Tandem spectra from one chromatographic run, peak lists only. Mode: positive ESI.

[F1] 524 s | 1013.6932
- 335.2169 <13>
- 571.3614 <11>
- 617.3657 <11>
- 629.3721 <13>
- 669.3958 <15>
- 685.4678 <17>
- 699.4764 <14>
- 701.4599 <22>
- 715.4805 <13>
- 717.4505 <13>
- 739.4758 <20>
- 740.4832 <13>
- 741.4860 <25>
- 742.4915 <15>
- 743.4827 <11>
- 757.4827 <13>
- 765.4945 <12>
- 781.4935 <17>
- 835.5761 <14>
- 851.5641 <15>
- 853.5829 <24>
- 867.5923 <20>
- 869.5746 <13>
- 885.5718 <24>
- 907.5955 <14>
- 925.6035 <67>
- 926.6059 <39>
- 1013.6910 <100>

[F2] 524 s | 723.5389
- 197.0785 <7>
- 198.0865 <6>
- 213.0724 <5>
- 241.1035 <6>
- 257.1012 <5>
- 285.1313 <5>
- 301.1270 <37>
- 302.1283 <5>
- 323.2551 <8>
- 339.2495 <6>
- 367.2824 <7>
- 385.2224 <7>
- 411.3060 <8>
- 483.3292 <23>
- 484.3373 <5>
- 497.3425 <11>
- 511.3618 <5>
- 525.3660 <5>
- 539.3860 <5>
- 553.4075 <5>
- 594.4430 <9>
- 595.4485 <5>
- 635.4489 <100>
- 636.4519 <36>
- 637.4519 <6>
- 705.5248 <21>
- 706.5291 <10>
- 723.5372 <42>

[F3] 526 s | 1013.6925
- 317.2112 <20>
- 335.2179 <16>
- 613.3677 <16>
- 629.3657 <23>
- 685.3851 <18>
- 699.4402 <19>
- 701.4526 <20>
- 725.4564 <25>
- 727.4734 <17>
- 737.4605 <15>
- 739.4786 <24>
- 741.4717 <33>
- 755.4764 <20>
- 773.4733 <20>
- 797.4807 <19>
- 825.5488 <17>
- 837.5123 <21>
- 851.5775 <21>
- 853.5717 <16>
- 885.5709 <41>
- 886.5710 <21>
- 907.6039 <18>
- 923.5862 <51>
- 924.5927 <26>
- 925.6015 <69>
- 926.6127 <46>
- 1011.6737 <47>
- 1013.6940 <100>

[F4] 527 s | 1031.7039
- 181.0514 <14>
- 265.1414 <12>
- 333.2027 <15>
- 335.2179 <17>
- 433.2504 <14>
- 477.2571 <12>
- 489.2783 <14>
- 557.3429 <16>
- 587.3555 <15>
- 603.3469 <14>
- 615.3612 <13>
- 617.3687 <20>
- 629.3724 <18>
- 643.3801 <16>
- 699.4468 <13>
- 727.4813 <13>
- 755.4686 <14>
- 757.4865 <12>
- 769.4887 <17>
- 783.5008 <13>
- 813.5806 <15>
- 857.5768 <20>
- 941.6037 <16>
- 943.6110 <80>
- 944.6179 <47>
- 945.6117 <17>
- 1029.6888 <41>
- 1031.7000 <100>

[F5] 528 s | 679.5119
- 109.1055 <10>
- 184.0721 <8>
- 197.0791 <13>
- 213.0728 <8>
- 228.0992 <7>
- 241.1038 <7>
- 257.1003 <55>
- 258.1043 <9>
- 323.2550 <7>
- 367.2808 <9>
- 383.2424 <10>
- 439.3012 <56>
- 440.3040 <10>
- 453.3174 <13>
- 467.3355 <8>
- 481.3527 <7>
- 495.3614 <10>
- 509.3803 <10>
- 539.3878 <7>
- 549.4113 <7>
- 550.4179 <7>
- 551.3889 <8>
- 591.4225 <100>
- 592.4260 <29>
- 593.4230 <7>
- 661.5004 <25>
- 662.5048 <8>
- 679.5125 <42>

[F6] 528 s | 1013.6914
- 277.2123 <23>
- 333.2007 <21>
- 449.2565 <21>
- 557.3389 <21>
- 589.3318 <24>
- 597.3745 <23>
- 667.4515 <24>
- 685.3992 <28>
- 739.4751 <32>
- 741.4863 <27>
- 755.4697 <35>
- 773.4904 <27>
- 797.4756 <34>
- 798.4775 <20>
- 813.5136 <22>
- 851.5655 <35>
- 865.5745 <24>
- 868.6050 <22>
- 883.5687 <28>
- 885.5707 <48>
- 907.5798 <20>
- 923.5922 <59>
- 924.6024 <20>
- 925.6033 <56>
- 926.5954 <31>
- 927.6162 <42>
- 1011.6769 <78>
- 1013.6951 <100>

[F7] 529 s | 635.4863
- 154.0615 <5>
- 169.0490 <6>
- 184.0734 <6>
- 197.0833 <4>
- 213.0746 <38>
- 323.2518 <7>
- 395.2758 <35>
- 396.2765 <8>
- 409.2932 <13>
- 410.2981 <4>
- 437.3232 <8>
- 451.3410 <6>
- 465.3543 <10>
- 495.3661 <9>
- 505.3832 <6>
- 506.3873 <6>
- 519.3995 <8>
- 535.3979 <7>
- 547.3954 <100>
- 548.3992 <41>
- 549.4015 <7>
- 617.4749 <32>
- 618.4736 <11>
- 635.4830 <33>

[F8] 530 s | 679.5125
- 109.1049 <9>
- 173.1187 <8>
- 189.1130 <4>
- 229.1433 <4>
- 257.1012 <11>
- 277.2162 <10>
- 383.2413 <9>
- 439.2993 <10>
- 453.3194 <4>
- 505.3539 <7>
- 507.3604 <4>
- 550.4158 <4>
- 551.3904 <100>
- 552.3973 <34>
- 553.4009 <6>
- 591.4238 <11>
- 661.5028 <5>
- 677.4619 <4>
- 679.5159 <14>

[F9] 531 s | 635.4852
- 153.0544 <6>
- 154.0614 <5>
- 169.0494 <5>
- 184.0720 <6>
- 197.0790 <6>
- 213.0745 <44>
- 279.2283 <4>
- 323.2546 <13>
- 377.1947 <5>
- 395.2747 <52>
- 396.2777 <12>
- 409.2906 <15>
- 423.3129 <5>
- 437.3242 <7>
- 451.3397 <11>
- 465.3537 <11>
- 495.3649 <10>
- 505.3847 <7>
- 506.3911 <17>
- 507.3927 <5>
- 519.4028 <6>
- 535.3907 <6>
- 547.3967 <100>
- 548.3970 <33>
- 549.4041 <7>
- 617.4735 <30>
- 618.4780 <17>
- 635.4874 <29>

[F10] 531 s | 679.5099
- 109.1077 <9>
- 119.0926 <5>
- 147.1074 <5>
- 155.1161 <4>
- 171.1159 <5>
- 173.1172 <5>
- 184.0746 <5>
- 187.1487 <4>
- 189.1119 <6>
- 229.1451 <6>
- 257.1004 <17>
- 275.2036 <5>
- 276.2021 <4>
- 277.2176 <15>
- 283.1999 <7>
- 381.1864 <8>
- 383.2413 <21>
- 399.2710 <5>
- 439.3051 <5>
- 505.3500 <15>
- 507.3621 <8>
- 551.3901 <100>
- 552.3960 <25>
- 553.3907 <7>
- 591.4248 <17>
- 592.4194 <7>
- 677.4539 <5>
- 679.5125 <12>

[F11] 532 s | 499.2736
- 109.1057 <4>
- 121.0208 <6>
- 141.0959 <4>
- 158.1646 <4>
- 159.1248 <4>
- 167.1127 <7>
- 173.1221 <5>
- 175.1519 <3>
- 182.0894 <3>
- 195.1373 <4>
- 229.2134 <4>
- 233.0407 <13>
- 240.2688 <7>
- 268.2914 <8>
- 277.1062 <3>
- 287.8285 <4>
- 291.2752 <5>
- 300.3450 <4>
- 301.1781 <4>
- 338.3483 <4>
- 338.3751 <4>
- 411.4009 <4>
- 466.1969 <4>
- 496.4997 <5>
- 496.5391 <11>
- 497.3683 <3>
- 497.5166 <4>
- 499.2755 <100>

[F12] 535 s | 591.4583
- 110.0384 <5>
- 123.0462 <4>
- 169.0500 <29>
- 279.2345 <5>
- 284.3322 <6>
- 333.1669 <6>
- 340.3952 <8>
- 351.2470 <59>
- 352.2533 <17>
- 365.2637 <16>
- 379.2823 <4>
- 393.2927 <10>
- 407.3090 <10>
- 408.3116 <5>
- 421.3262 <6>
- 451.3404 <7>
- 461.3593 <9>
- 462.3655 <18>
- 463.3666 <7>
- 475.3743 <5>
- 503.3681 <100>
- 504.3727 <26>
- 505.3728 <6>
- 573.4467 <30>
- 574.4485 <11>
- 591.4554 <24>

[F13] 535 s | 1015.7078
- 333.2004 <15>
- 405.2229 <14>
- 571.3503 <14>
- 589.3323 <22>
- 589.3749 <16>
- 629.3696 <28>
- 701.4579 <22>
- 723.4833 <14>
- 725.4651 <15>
- 741.4576 <23>
- 755.4692 <21>
- 757.4677 <15>
- 773.4778 <14>
- 781.4900 <27>
- 797.4821 <20>
- 853.5822 <20>
- 854.6030 <14>
- 855.5950 <18>
- 869.5993 <17>
- 885.5784 <34>
- 886.5847 <16>
- 887.5973 <21>
- 925.6003 <33>
- 926.6184 <25>
- 927.6274 <31>
- 928.6278 <20>
- 1013.7007 <34>
- 1015.7133 <100>

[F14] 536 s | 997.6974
- 317.2108 <13>
- 335.2174 <28>
- 433.2482 <15>
- 597.3708 <15>
- 667.4521 <16>
- 685.4630 <16>
- 701.4617 <12>
- 727.4783 <17>
- 728.4842 <12>
- 739.4764 <19>
- 757.4833 <33>
- 758.4895 <21>
- 780.5130 <13>
- 781.4896 <41>
- 796.5811 <15>
- 797.5170 <16>
- 821.5228 <24>
- 851.5837 <14>
- 869.5758 <46>
- 870.5803 <21>
- 891.5970 <21>
- 892.6007 <18>
- 909.6106 <100>
- 910.6121 <60>
- 911.6143 <27>
- 979.6870 <17>
- 995.6809 <13>
- 997.6958 <88>

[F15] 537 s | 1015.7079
- 335.2123 <22>
- 557.3489 <20>
- 573.3662 <21>
- 589.3495 <28>
- 669.4684 <21>
- 699.4430 <24>
- 725.4242 <24>
- 725.4677 <19>
- 727.5038 <20>
- 741.4649 <23>
- 742.4667 <21>
- 755.4681 <21>
- 757.4645 <29>
- 781.4930 <23>
- 795.4955 <21>
- 813.5141 <26>
- 853.5902 <31>
- 854.5916 <19>
- 855.6014 <20>
- 867.5905 <20>
- 885.5701 <32>
- 887.5819 <26>
- 888.5906 <26>
- 925.6048 <49>
- 926.6049 <29>
- 927.6216 <29>
- 1013.6961 <70>
- 1015.7099 <100>

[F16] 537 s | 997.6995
- 335.2185 <24>
- 505.2707 <18>
- 557.3433 <14>
- 597.3793 <18>
- 685.4576 <17>
- 717.4561 <13>
- 727.4692 <20>
- 739.4756 <19>
- 740.4802 <19>
- 741.4874 <13>
- 757.4885 <42>
- 758.4913 <20>
- 781.4915 <29>
- 782.4822 <18>
- 796.5897 <13>
- 797.5108 <18>
- 821.5146 <13>
- 851.5649 <19>
- 869.5775 <45>
- 870.5780 <20>
- 891.5997 <22>
- 892.6086 <15>
- 909.6072 <100>
- 910.6130 <60>
- 911.6144 <22>
- 979.6935 <16>
- 995.6786 <13>
- 997.7020 <67>

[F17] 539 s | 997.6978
- 335.2210 <51>
- 433.2531 <18>
- 447.2740 <16>
- 558.3401 <18>
- 561.3426 <16>
- 597.3790 <20>
- 685.4714 <22>
- 727.4740 <29>
- 739.4818 <21>
- 741.4821 <18>
- 757.4933 <57>
- 758.4964 <23>
- 781.4944 <36>
- 796.5768 <18>
- 797.5022 <20>
- 821.5140 <16>
- 851.5715 <17>
- 852.5727 <19>
- 869.5814 <71>
- 870.5740 <27>
- 891.6015 <24>
- 907.5975 <25>
- 908.5972 <20>
- 909.6054 <100>
- 910.6228 <56>
- 911.6164 <29>
- 979.6893 <22>
- 997.6995 <89>

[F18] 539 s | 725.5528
- 153.0565 <9>
- 197.0791 <10>
- 198.0855 <7>
- 213.0746 <8>
- 228.0975 <6>
- 241.1050 <8>
- 242.1121 <7>
- 257.1006 <5>
- 285.1304 <6>
- 301.1261 <57>
- 302.1306 <7>
- 323.2586 <8>
- 337.2747 <32>
- 339.2510 <11>
- 339.2867 <18>
- 367.2834 <8>
- 385.2199 <9>
- 411.3075 <7>
- 483.3275 <17>
- 484.3301 <6>
- 497.3376 <10>
- 511.3623 <6>
- 553.4097 <7>
- 595.4158 <100>
- 596.4222 <32>
- 597.4302 <6>
- 707.5439 <11>
- 725.5523 <64>

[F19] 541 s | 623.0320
- 287.9479 <4>
- 289.9424 <5>
- 291.9364 <4>
- 331.9545 <13>
- 333.9489 <5>
- 351.9612 <7>
- 393.9676 <19>
- 395.9634 <4>
- 413.9759 <11>
- 415.9717 <12>
- 455.9868 <20>
- 457.9810 <6>
- 475.9929 <17>
- 477.9883 <38>
- 540.0062 <100>
- 541.0086 <10>
- 558.0170 <32>
- 620.7070 <8>
- 623.0320 <99>

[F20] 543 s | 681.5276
- 257.0992 <4>
- 439.2997 <4>
- 551.3914 <100>
- 552.3918 <33>
- 553.3964 <6>
- 681.5268 <18>

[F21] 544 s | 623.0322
- 269.9378 <4>
- 289.9438 <7>
- 291.9413 <5>
- 331.9550 <12>
- 351.9584 <9>
- 353.9568 <4>
- 373.9612 <4>
- 393.9681 <18>
- 413.9732 <12>
- 415.9698 <12>
- 455.9853 <19>
- 457.9807 <5>
- 475.9944 <24>
- 477.9893 <37>
- 540.0051 <100>
- 541.0104 <12>
- 558.0163 <34>
- 559.0206 <4>
- 620.6953 <4>
- 623.0322 <100>

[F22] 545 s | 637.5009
- 140.0469 <5>
- 153.0536 <10>
- 169.0503 <10>
- 184.0709 <8>
- 197.0808 <10>
- 198.0872 <8>
- 213.0748 <100>
- 214.0759 <12>
- 253.1422 <6>
- 279.2270 <8>
- 295.2272 <5>
- 297.1630 <7>
- 323.2545 <15>
- 324.2613 <6>
- 395.2798 <45>
- 396.2856 <11>
- 409.2926 <16>
- 423.3082 <13>
- 437.3249 <5>
- 438.3179 <5>
- 465.3507 <14>
- 466.3605 <7>
- 495.3716 <7>
- 507.3647 <49>
- 508.3713 <18>
- 521.3842 <6>
- 619.4934 <16>
- 637.4970 <28>

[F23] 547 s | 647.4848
- 100.1156 <7>
- 138.0323 <12>
- 153.0890 <6>
- 198.0527 <12>
- 211.0656 <7>
- 223.1303 <9>
- 247.1336 <5>
- 276.2325 <8>
- 277.2168 <9>
- 303.1555 <6>
- 309.1664 <7>
- 313.2713 <13>
- 318.2430 <6>
- 323.1829 <10>
- 335.2201 <11>
- 391.2444 <14>
- 407.2737 <24>
- 421.2856 <7>
- 463.3284 <6>
- 507.3647 <7>
- 518.3943 <9>
- 559.3961 <100>
- 560.3967 <36>
- 561.4014 <12>
- 606.5151 <10>
- 629.4731 <22>
- 630.4882 <6>
- 647.4813 <22>

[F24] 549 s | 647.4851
- 100.1176 <7>
- 139.0384 <6>
- 153.0524 <6>
- 198.0514 <10>
- 209.1182 <11>
- 211.0580 <9>
- 247.1351 <10>
- 260.2085 <6>
- 277.2195 <7>
- 295.1521 <9>
- 303.1608 <15>
- 313.2727 <20>
- 317.2055 <9>
- 318.2354 <8>
- 335.2155 <17>
- 335.2557 <7>
- 391.2415 <13>
- 407.2754 <30>
- 408.2766 <7>
- 463.3343 <7>
- 518.3932 <15>
- 519.3859 <7>
- 559.3954 <100>
- 560.4011 <43>
- 561.3976 <9>
- 629.4780 <11>
- 630.4663 <6>
- 647.4797 <12>

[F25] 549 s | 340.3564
- 338.3430 <1>
- 340.3565 <100>

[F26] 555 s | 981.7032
- 335.2167 <27>
- 489.2785 <14>
- 501.3493 <16>
- 557.3780 <16>
- 581.3824 <16>
- 599.3901 <18>
- 616.3913 <15>
- 629.4047 <23>
- 651.4622 <16>
- 669.4642 <24>
- 723.4865 <17>
- 741.4946 <47>
- 742.4992 <15>
- 753.5025 <18>
- 763.5087 <16>
- 764.5167 <17>
- 780.5865 <19>
- 781.5226 <33>
- 805.5211 <19>
- 852.6066 <16>
- 875.5986 <32>
- 876.6066 <21>
- 893.6126 <100>
- 894.6132 <63>
- 895.6193 <23>
- 963.6921 <18>
- 964.6984 <18>
- 981.7015 <54>

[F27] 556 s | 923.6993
- 109.1044 <24>
- 133.1048 <15>
- 147.1200 <20>
- 149.1364 <23>
- 173.1138 <13>
- 175.1498 <13>
- 187.1500 <18>
- 189.1138 <20>
- 189.1650 <17>
- 195.1358 <14>
- 219.2119 <14>
- 229.1427 <14>
- 243.2047 <15>
- 259.2140 <14>
- 261.2263 <26>
- 277.2147 <100>
- 278.2149 <12>
- 351.2616 <15>
- 505.3566 <20>
- 545.3741 <12>
- 612.4611 <13>
- 613.4708 <15>
- 629.4843 <12>
- 783.5690 <19>
- 905.6835 <19>
- 906.6854 <16>
- 922.0189 <33>
- 923.7119 <16>

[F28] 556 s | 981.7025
- 335.2203 <19>
- 541.3430 <20>
- 557.3381 <15>
- 589.3695 <16>
- 597.3760 <14>
- 669.4697 <19>
- 701.4595 <14>
- 723.4856 <16>
- 724.4857 <18>
- 741.4929 <52>
- 742.4984 <25>
- 753.4895 <18>
- 765.4945 <64>
- 766.4965 <37>
- 781.5178 <24>
- 782.5184 <15>
- 805.5208 <16>
- 835.5697 <30>
- 836.5724 <18>
- 853.5876 <84>
- 854.5876 <53>
- 875.5941 <27>
- 876.6108 <20>
- 893.6155 <100>
- 894.6154 <51>
- 895.6300 <22>
- 963.6897 <14>
- 981.7056 <68>

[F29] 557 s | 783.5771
- 109.1042 <15>
- 123.1183 <7>
- 125.1010 <6>
- 137.1000 <7>
- 149.1314 <5>
- 173.1198 <6>
- 173.1356 <6>
- 184.0750 <100>
- 185.0769 <9>
- 211.1523 <5>
- 213.1626 <6>
- 229.1496 <6>
- 243.2106 <5>
- 247.2091 <5>
- 259.2039 <8>
- 261.2188 <10>
- 277.2228 <10>
- 329.2427 <6>
- 405.3102 <5>
- 505.3546 <6>
- 595.4650 <7>
- 601.5250 <5>
- 611.4633 <14>
- 612.4702 <9>
- 669.4805 <10>
- 765.5625 <10>
- 766.5714 <12>
- 783.5844 <20>

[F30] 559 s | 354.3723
- 312.3603 <2>
- 354.3749 <100>

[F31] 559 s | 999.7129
- 317.2066 <12>
- 335.2201 <26>
- 415.2477 <12>
- 433.2567 <12>
- 445.2539 <14>
- 461.2474 <13>
- 487.2626 <16>
- 517.3448 <12>
- 557.3364 <13>
- 585.3749 <12>
- 605.3652 <16>
- 627.3845 <22>
- 628.4023 <12>
- 639.3771 <17>
- 669.4003 <20>
- 697.4326 <12>
- 727.4756 <14>
- 739.4775 <16>
- 740.4758 <12>
- 757.4888 <13>
- 823.5349 <52>
- 824.5339 <24>
- 893.6083 <34>
- 894.6212 <21>
- 911.6199 <100>
- 912.6252 <55>
- 913.6188 <13>
- 999.7145 <45>

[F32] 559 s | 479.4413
- 109.1103 <5>
- 121.0680 <5>
- 144.1109 <5>
- 177.1311 <5>
- 222.1838 <5>
- 225.1128 <5>
- 227.1252 <5>
- 228.1348 <5>
- 228.2717 <6>
- 229.2607 <6>
- 233.1013 <7>
- 242.1967 <4>
- 255.1223 <4>
- 256.2830 <4>
- 284.3199 <4>
- 364.3690 <4>
- 396.3950 <4>
- 404.3331 <4>
- 446.4056 <4>
- 477.2574 <4>
- 477.4162 <4>
- 479.4414 <100>

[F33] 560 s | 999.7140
- 181.0486 <35>
- 253.0718 <23>
- 317.2082 <27>
- 335.2196 <36>
- 365.2254 <19>
- 393.1859 <28>
- 415.2434 <22>
- 429.2652 <23>
- 433.2538 <26>
- 445.2518 <28>
- 505.2774 <20>
- 517.3474 <26>
- 545.3362 <19>
- 585.3741 <20>
- 587.3535 <20>
- 599.3843 <19>
- 615.3878 <19>
- 627.3935 <19>
- 628.3816 <24>
- 739.4757 <26>
- 781.4874 <24>
- 823.5294 <46>
- 824.5358 <25>
- 893.6085 <31>
- 911.6249 <100>
- 912.6232 <63>
- 913.6398 <20>
- 999.7109 <66>

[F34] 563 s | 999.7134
- 335.2193 <31>
- 405.2185 <25>
- 445.2552 <34>
- 557.3391 <28>
- 587.3521 <26>
- 605.3686 <36>
- 629.3654 <65>
- 630.3669 <41>
- 645.3980 <24>
- 669.4031 <45>
- 685.4553 <23>
- 699.4478 <36>
- 717.4601 <31>
- 729.4780 <24>
- 739.4827 <29>
- 740.4883 <26>
- 741.4750 <23>
- 757.4883 <33>
- 758.4947 <29>
- 763.4803 <25>
- 781.4914 <55>
- 782.4943 <39>
- 783.5036 <32>
- 869.5738 <27>
- 871.5913 <34>
- 911.6234 <98>
- 912.6333 <47>
- 999.7123 <100>

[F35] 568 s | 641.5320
- 119.0929 <1>
- 123.0841 <1>
- 149.1391 <1>
- 173.1137 <1>
- 175.1467 <1>
- 177.1279 <1>
- 182.1095 <1>
- 203.1802 <1>
- 250.1886 <1>
- 279.2107 <1>
- 283.1750 <1>
- 285.1911 <1>
- 299.3130 <1>
- 309.3158 <1>
- 310.3040 <1>
- 319.2385 <1>
- 327.3334 <1>
- 337.3215 <1>
- 367.2355 <1>
- 397.3131 <1>
- 412.3544 <1>
- 471.3470 <1>
- 473.3231 <1>
- 487.3351 <1>
- 620.6846 <1>
- 625.4055 <1>
- 639.5159 <1>
- 641.5324 <100>

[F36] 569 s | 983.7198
- 335.2176 <17>
- 541.3594 <16>
- 589.3683 <15>
- 669.4562 <20>
- 671.4841 <15>
- 701.4642 <28>
- 713.4786 <14>
- 741.4911 <73>
- 742.4905 <31>
- 743.4969 <20>
- 765.4841 <30>
- 766.5038 <19>
- 782.6083 <23>
- 799.5001 <14>
- 835.5604 <23>
- 836.5757 <15>
- 853.5798 <67>
- 854.5895 <47>
- 855.5920 <24>
- 877.6188 <18>
- 894.6281 <14>
- 895.6299 <100>
- 896.6326 <60>
- 897.6352 <19>
- 965.7228 <22>
- 966.7225 <18>
- 981.7081 <14>
- 983.7218 <89>

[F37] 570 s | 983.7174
- 319.2161 <23>
- 335.2166 <26>
- 517.3433 <20>
- 541.3562 <33>
- 669.4720 <28>
- 671.4708 <24>
- 701.4581 <50>
- 702.4718 <34>
- 723.4786 <21>
- 741.4971 <90>
- 742.4966 <43>
- 743.5018 <23>
- 753.4937 <20>
- 765.4897 <46>
- 782.6005 <23>
- 835.5734 <39>
- 836.5770 <23>
- 853.5860 <63>
- 854.5963 <42>
- 855.5955 <28>
- 877.6227 <24>
- 893.6089 <34>
- 894.6077 <20>
- 895.6213 <97>
- 896.6412 <51>
- 897.6420 <20>
- 965.7022 <24>
- 983.7198 <100>

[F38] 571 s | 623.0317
- 125.9941 <7>
- 245.9387 <6>
- 247.9332 <5>
- 269.9385 <6>
- 289.9443 <8>
- 290.9267 <5>
- 300.3239 <5>
- 311.9473 <4>
- 329.9559 <5>
- 331.9525 <14>
- 333.9529 <5>
- 349.9670 <5>
- 351.9630 <12>
- 353.9574 <5>
- 393.9696 <22>
- 395.9591 <6>
- 413.9760 <18>
- 415.9710 <14>
- 416.9620 <5>
- 455.9847 <19>
- 457.9816 <8>
- 475.9930 <19>
- 477.9891 <35>
- 540.0042 <100>
- 541.0073 <12>
- 558.0131 <28>
- 620.7085 <14>
- 623.0325 <83>

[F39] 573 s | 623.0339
- 168.0047 <4>
- 274.9264 <4>
- 287.9459 <5>
- 289.9464 <7>
- 290.9260 <7>
- 291.9388 <8>
- 329.9547 <7>
- 331.9539 <13>
- 333.9507 <9>
- 351.9601 <10>
- 352.9476 <7>
- 353.9584 <5>
- 393.9697 <30>
- 395.9665 <5>
- 413.9745 <15>
- 415.9678 <15>
- 416.9561 <5>
- 455.9863 <30>
- 457.9780 <9>
- 475.9940 <22>
- 477.9876 <41>
- 540.0048 <100>
- 541.0049 <11>
- 558.0144 <30>
- 602.0282 <5>
- 620.7054 <15>
- 623.0310 <87>

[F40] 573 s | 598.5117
- 282.2761 <2>
- 317.2177 <1>
- 429.3142 <3>
- 595.4995 <2>
- 595.6285 <2>
- 595.6896 <6>
- 596.4683 <3>
- 596.5042 <2>
- 596.6421 <2>
- 598.5098 <100>

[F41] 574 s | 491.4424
- 139.0490 <3>
- 211.2238 <3>
- 270.3291 <4>
- 351.3723 <3>
- 354.7617 <2>
- 359.8038 <2>
- 375.3022 <4>
- 406.4049 <2>
- 434.3932 <2>
- 447.3604 <3>
- 488.3661 <4>
- 489.4275 <42>
- 491.4418 <100>

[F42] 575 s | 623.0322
- 168.0083 <5>
- 247.9325 <5>
- 267.9442 <5>
- 287.9483 <6>
- 289.9437 <6>
- 290.9253 <8>
- 291.9389 <5>
- 329.9610 <5>
- 331.9535 <15>
- 351.9573 <10>
- 353.9590 <7>
- 354.9391 <4>
- 373.9646 <5>
- 391.9778 <4>
- 393.9717 <22>
- 395.9704 <6>
- 413.9763 <13>
- 415.9719 <12>
- 455.9913 <18>
- 457.9933 <7>
- 475.9958 <29>
- 477.9876 <49>
- 478.9839 <8>
- 540.0059 <100>
- 541.0123 <8>
- 558.0169 <30>
- 620.7010 <15>
- 623.0338 <91>

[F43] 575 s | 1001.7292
- 181.0504 <37>
- 195.0648 <21>
- 240.0633 <20>
- 263.1203 <22>
- 265.1443 <22>
- 281.1371 <24>
- 353.1538 <19>
- 365.2301 <29>
- 393.2274 <24>
- 421.2527 <22>
- 475.2659 <21>
- 489.2566 <20>
- 493.2857 <22>
- 557.3723 <25>
- 575.3659 <22>
- 599.3497 <19>
- 605.3704 <20>
- 629.3654 <36>
- 717.4606 <21>
- 741.4890 <22>
- 783.5023 <26>
- 833.5830 <22>
- 853.6011 <29>
- 871.5912 <20>
- 872.6050 <23>
- 913.6370 <100>
- 914.6508 <53>
- 1001.7334 <83>

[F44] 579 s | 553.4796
- 149.1386 <1>
- 254.2450 <1>
- 255.1691 <1>
- 267.2700 <1>
- 268.3097 <1>
- 272.3017 <1>
- 284.3280 <1>
- 296.3273 <2>
- 298.3096 <1>
- 300.3248 <1>
- 314.2997 <1>
- 338.3750 <1>
- 356.3867 <1>
- 357.3841 <1>
- 385.2972 <2>
- 386.2927 <1>
- 534.5831 <1>
- 550.5892 <10>
- 551.5941 <9>
- 553.4775 <100>

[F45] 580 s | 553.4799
- 109.1047 <1>
- 215.1415 <1>
- 284.3277 <2>
- 285.3362 <1>
- 296.3316 <3>
- 299.3097 <2>
- 300.3260 <1>
- 356.3857 <1>
- 385.2797 <1>
- 386.2840 <1>
- 508.5465 <1>
- 534.6097 <1>
- 550.5883 <20>
- 551.4691 <4>
- 551.5956 <15>
- 553.4785 <100>

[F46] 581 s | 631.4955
- 362.1912 <4>
- 418.2519 <23>
- 419.2530 <5>
- 474.3127 <100>
- 475.3145 <28>
- 476.3155 <7>
- 530.3753 <66>
- 531.3792 <20>
- 532.3801 <5>
- 586.4406 <30>
- 587.4432 <9>
- 631.4894 <4>

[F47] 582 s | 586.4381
- 118.0945 <6>
- 134.0680 <5>
- 231.0328 <6>
- 281.2998 <6>
- 283.2663 <9>
- 306.1239 <10>
- 324.2006 <4>
- 342.2326 <6>
- 362.1900 <28>
- 363.1917 <13>
- 418.2473 <41>
- 419.2392 <10>
- 427.2715 <6>
- 474.3073 <100>
- 475.3173 <69>
- 476.3182 <10>
- 479.1403 <4>
- 530.3820 <28>
- 531.3680 <17>
- 583.4728 <5>
- 584.3531 <4>
- 586.4405 <12>

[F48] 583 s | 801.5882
- 109.1088 <15>
- 165.1284 <14>
- 181.0495 <14>
- 185.1349 <15>
- 195.0995 <26>
- 240.0642 <14>
- 293.2127 <25>
- 317.2087 <19>
- 318.2100 <14>
- 335.2148 <25>
- 449.2501 <21>
- 449.2881 <17>
- 461.3599 <23>
- 489.3600 <27>
- 505.3500 <18>
- 545.3400 <19>
- 561.3760 <15>
- 629.4864 <17>
- 631.4667 <15>
- 672.4872 <35>
- 673.4975 <13>
- 685.4889 <14>
- 713.4893 <100>
- 714.5067 <35>
- 783.5664 <36>
- 784.5781 <13>
- 785.6002 <15>
- 801.5825 <52>

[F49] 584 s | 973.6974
- 335.2162 <27>
- 337.1577 <16>
- 629.4624 <23>
- 683.4784 <17>
- 701.4854 <32>
- 713.4977 <30>
- 723.5237 <16>
- 725.4973 <50>
- 726.5001 <28>
- 727.5227 <18>
- 728.5155 <17>
- 739.5101 <34>
- 795.5767 <22>
- 796.5587 <18>
- 797.5244 <16>
- 809.5977 <20>
- 811.5885 <17>
- 812.6093 <18>
- 813.5830 <35>
- 814.5849 <19>
- 827.6100 <27>
- 845.5827 <19>
- 851.5994 <17>
- 868.6031 <25>
- 885.6105 <100>
- 886.6077 <59>
- 887.6101 <21>
- 973.6925 <54>

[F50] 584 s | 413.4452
- 100.1150 <7>
- 109.0715 <7>
- 119.0903 <8>
- 126.1344 <10>
- 129.1161 <8>
- 158.1555 <5>
- 159.1571 <6>
- 253.2545 <5>
- 282.3186 <8>
- 283.2169 <6>
- 284.3272 <6>
- 296.2904 <7>
- 300.3339 <7>
- 314.3040 <8>
- 340.3965 <7>
- 353.3927 <6>
- 354.4166 <6>
- 368.3877 <100>
- 369.3904 <29>
- 370.3879 <6>
- 393.3492 <6>
- 394.4375 <97>
- 395.4406 <22>
- 396.4348 <10>
- 410.4682 <13>
- 411.4856 <8>

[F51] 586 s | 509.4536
- 142.9806 <1>
- 172.0599 <1>
- 200.2002 <1>
- 214.2172 <1>
- 223.1406 <1>
- 226.2145 <1>
- 227.1078 <1>
- 254.2479 <1>
- 256.2631 <2>
- 256.3072 <1>
- 282.2947 <1>
- 284.3329 <1>
- 296.3047 <1>
- 297.2938 <1>
- 300.3237 <1>
- 310.3534 <1>
- 338.3873 <1>
- 341.2640 <3>
- 342.2718 <1>
- 356.2958 <1>
- 356.3901 <8>
- 357.3836 <1>
- 492.5496 <1>
- 506.5693 <1>
- 509.4529 <100>

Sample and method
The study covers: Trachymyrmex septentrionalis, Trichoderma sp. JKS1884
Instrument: maXis
Treatment: PBS control
Extract: dichloromethane:methanol 2:1
Time: day 4
Material: fungus garden
Data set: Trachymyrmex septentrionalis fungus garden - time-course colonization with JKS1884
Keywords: Fungal garden, Ants, Trachymyrmex septentrionalis, Fungus-growing ants, Trichoderma sp.
